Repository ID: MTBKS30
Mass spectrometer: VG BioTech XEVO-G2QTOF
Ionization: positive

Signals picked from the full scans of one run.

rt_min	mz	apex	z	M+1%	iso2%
8.53	130.966	1.3e2	-	-	-
8.54	186.980	2.6e2	-	-	-
8.54	281.245	2.1e2	-	-	-
8.54	140.995	1.9e2	-	-	-
8.54	158.961	3.2e2	-	-	-
8.54	94.046	1.6e2	-	-	-
8.54	142.120	2.2e2	-	-	-
8.54	213.186	1.4e2	-	-	-
8.55	284.910	1.6e2	-	-	-
8.55	110.023	1.3e2	-	-	-
8.55	393.056	1.2e2	-	-	-
8.56	190.961	1.4e2	-	-	-
8.56	169.979	1.2e2	-	-	-
8.57	91.501	2.0e2	-	-	-
8.57	195.996	1.4e2	-	-	-
8.58	227.198	1.8e2	-	-	-
8.58	281.249	2.2e2	-	-	-
8.58	130.049	1.8e2	-	-	-
8.58	225.161	1.1e2	-	-	-
8.58	149.927	1.2e2	-	-	-
8.58	142.988	1.2e2	-	-	-
8.61	186.983	3.0e2	-	-	-
8.61	110.018	2.0e2	-	-	-
8.61	113.014	1.4e2	-	-	-
8.61	160.096	1.4e2	-	-	-
8.61	128.109	1.1e2	-	-	-
8.61	512.297	1.8e2	-	-	-
8.61	279.241	1.3e2	-	-	-
8.62	163.040	3.7e2	-	-	-
8.62	111.520	2.8e2	-	-	-
8.62	190.956	1.4e2	-	-	-
8.62	253.211	1.1e2	-	-	-
8.62	94.044	2.4e2	-	-	-
8.62	182.961	1.9e2	-	-	-
8.62	148.058	1.6e2	-	-	-
8.62	156.994	1.5e2	-	-	-
8.62	158.961	3.2e2	-	-	-
8.62	151.035	1.1e2	-	-	-
8.63	421.233	2.7e2	-	-	-
8.63	142.123	2.5e2	-	-	-
8.63	163.036	3.0e2	-	-	-
8.63	148.060	2.0e2	-	-	-
8.64	141.981	1.6e2	-	-	-
8.64	293.215	1.5e2	-	-	-
8.64	188.957	1.4e2	-	-	-
8.64	335.257	1.4e2	-	-	-
8.64	169.978	1.2e2	-	-	-
8.65	113.016	2.2e2	-	-	-
8.65	512.305	1.3e2	-	-	-
8.66	295.218	1.1e2	-	-	-
8.66	91.503	3.0e2	-	-	-
8.66	147.930	1.6e2	-	-	-
8.66	284.915	1.4e2	-	-	-
8.66	467.247	2.0e2	-	-	-
8.66	195.992	1.4e2	-	-	-
8.67	421.239	1.4e2	-	-	-
8.67	281.249	2.3e2	-	-	-
8.68	131.533	2.2e2	-	-	-
8.68	165.983	1.5e2	-	-	-
8.68	476.289	1.3e2	-	-	-
8.68	143.956	1.2e2	-	-	-
8.68	184.988	3.8e2	-	-	-
8.68	151.033	1.7e2	-	-	-
8.68	163.039	3.1e2	-	-	-
8.69	449.105	1.9e2	-	-	-
8.69	227.201	1.6e2	-	-	-
8.69	130.007	1.5e2	-	-	-
8.69	282.248	1.3e2	-	-	-
8.70	188.960	2.3e2	-	-	-
8.70	295.224	1.4e2	-	-	-
8.70	90.506	4.2e2	-	-	-
8.70	142.121	2.5e2	-	-	-
8.71	279.232	3.5e2	-	-	-
8.71	158.001	3.0e2	-	-	-
8.71	297.242	2.3e2	-	-	-
8.71	156.990	1.6e2	-	-	-
8.71	140.993	1.6e2	-	-	-
8.71	186.953	1.5e2	-	-	-
8.71	186.987	2.6e2	-	-	-
8.71	329.246	1.3e2	-	-	-
8.71	199.171	1.2e2	-	-	-
8.72	149.931	1.8e2	-	-	-
8.72	153.127	1.6e2	-	-	-
8.73	110.021	1.7e2	-	-	-
8.73	130.965	1.2e2	-	-	-
8.74	186.981	2.7e2	-	-	-
8.74	141.982	1.8e2	-	-	-
8.74	147.929	1.5e2	-	-	-
8.74	110.017	1.4e2	-	-	-
8.74	158.956	1.2e2	-	-	-
8.74	131.530	1.1e2	-	-	-
8.75	281.254	1.7e2	-	-	-
8.75	149.930	1.6e2	-	-	-
8.75	130.053	1.2e2	-	-	-
8.75	171.145	1.2e2	-	-	-
8.76	130.049	2.0e2	-	-	-
8.76	190.957	1.9e2	-	-	-
8.76	90.507	2.8e2	-	-	-
8.76	141.981	2.0e2	-	-	-
8.76	182.960	1.8e2	-	-	-
8.76	130.005	1.2e2	-	-	-
8.78	171.149	1.3e2	-	-	-
8.79	91.504	1.8e2	-	-	-
8.79	342.296	1.6e2	-	-	-
8.79	279.234	1.5e2	-	-	-
8.80	281.249	2.8e2	-	-	-
8.80	91.499	1.4e2	-	-	-
8.80	223.990	2.3e2	-	-	-
8.80	227.198	1.5e2	-	-	-
8.81	224.164	3.4e2	-	-	-
8.81	147.933	1.6e2	-	-	-
8.81	158.961	2.6e2	-	-	-
8.81	169.976	1.1e2	-	-	-
8.82	188.953	1.5e2	-	-	-
8.82	176.090	1.3e2	-	-	-
8.82	153.126	1.1e2	-	-	-
8.82	114.016	1.2e2	-	-	-
8.82	335.204	1.2e2	-	-	-
8.83	142.121	1.9e2	-	-	-
8.83	126.975	1.5e2	-	-	-
8.83	355.100	1.2e2	-	-	-
8.84	158.002	2.5e2	-	-	-
8.84	297.245	1.9e2	-	-	-
8.84	297.232	1.5e2	-	-	-
8.84	140.998	1.3e2	-	-	-
8.84	176.094	1.4e2	-	-	-
8.84	130.047	1.4e2	-	-	-
8.84	158.007	1.1e2	-	-	-
8.85	131.535	1.9e2	-	-	-
8.85	128.105	1.2e2	-	-	-
8.86	111.521	3.8e2	-	-	-
8.86	94.045	1.5e2	-	-	-
8.86	128.952	1.2e2	-	-	-
8.86	158.962	2.4e2	-	-	-
8.86	449.110	2.2e2	-	-	-
8.86	224.169	2.1e2	-	-	-
8.86	142.124	2.3e2	-	-	-
8.86	182.960	1.5e2	-	-	-
8.86	256.918	1.2e2	-	-	-
8.87	223.984	1.6e2	-	-	-
8.87	353.207	1.2e2	-	-	-
8.88	110.022	2.9e2	-	-	-
8.88	149.930	1.3e2	-	-	-
8.88	153.124	1.2e2	-	-	-
8.88	142.120	2.2e2	-	-	-
8.88	130.049	1.5e2	-	-	-
8.88	199.168	1.5e2	-	-	-
8.88	143.958	1.4e2	-	-	-
8.89	186.982	2.7e2	-	-	-
8.89	153.129	2.0e2	-	-	-
8.90	141.981	2.4e2	-	-	-
8.90	112.519	2.4e2	-	-	-
8.90	151.035	1.4e2	-	-	-
8.90	113.016	3.1e2	-	-	-
8.91	169.978	1.5e2	-	-	-
8.91	109.521	1.2e2	-	-	-
8.91	279.230	3.3e2	-	-	-
8.92	176.092	1.6e2	-	-	-
8.92	224.167	3.0e2	-	-	-
8.93	148.059	1.3e2	-	-	-
8.93	190.957	1.9e2	-	-	-
8.93	85.077	1.2e2	-	-	-
8.96	139.988	3.6e2	-	-	-
8.96	113.018	3.0e2	-	-	-
8.96	91.505	2.1e2	-	-	-
8.96	156.989	1.7e2	-	-	-
8.96	295.228	1.3e2	-	-	-
8.96	128.951	1.6e2	-	-	-
8.96	169.976	1.4e2	-	-	-
8.96	142.124	2.7e2	-	-	-
8.96	186.977	2.2e2	-	-	-
8.96	178.989	1.3e2	-	-	-
8.97	160.093	1.6e2	-	-	-
8.97	160.983	1.3e2	-	-	-
8.97	353.208	1.2e2	-	-	-
8.98	158.960	2.8e2	-	-	-
8.98	158.986	1.4e2	-	-	-
8.98	156.995	1.3e2	-	-	-
8.98	223.987	2.0e2	-	-	-
8.98	110.019	1.9e2	-	-	-
8.98	188.954	1.3e2	-	-	-
8.99	153.130	1.6e2	-	-	-
8.99	147.930	1.4e2	-	-	-
9.00	112.519	2.6e2	-	-	-
9.00	297.244	2.5e2	-	-	-
9.00	91.503	2.1e2	-	-	-
9.00	355.103	1.5e2	-	-	-
9.00	190.960	1.4e2	-	-	-
9.00	131.536	1.4e2	-	-	-
9.01	148.060	2.1e2	-	-	-
9.01	163.037	2.6e2	-	-	-
9.01	188.960	1.9e2	-	-	-
9.01	284.914	1.3e2	-	-	-
9.01	226.184	1.2e2	-	-	-
9.02	131.532	1.8e2	-	-	-
9.02	140.998	1.6e2	-	-	-
9.02	113.017	3.8e2	-	-	-
9.02	112.519	2.7e2	-	-	-
9.03	186.982	2.9e2	-	-	-
9.03	171.149	1.3e2	-	-	-
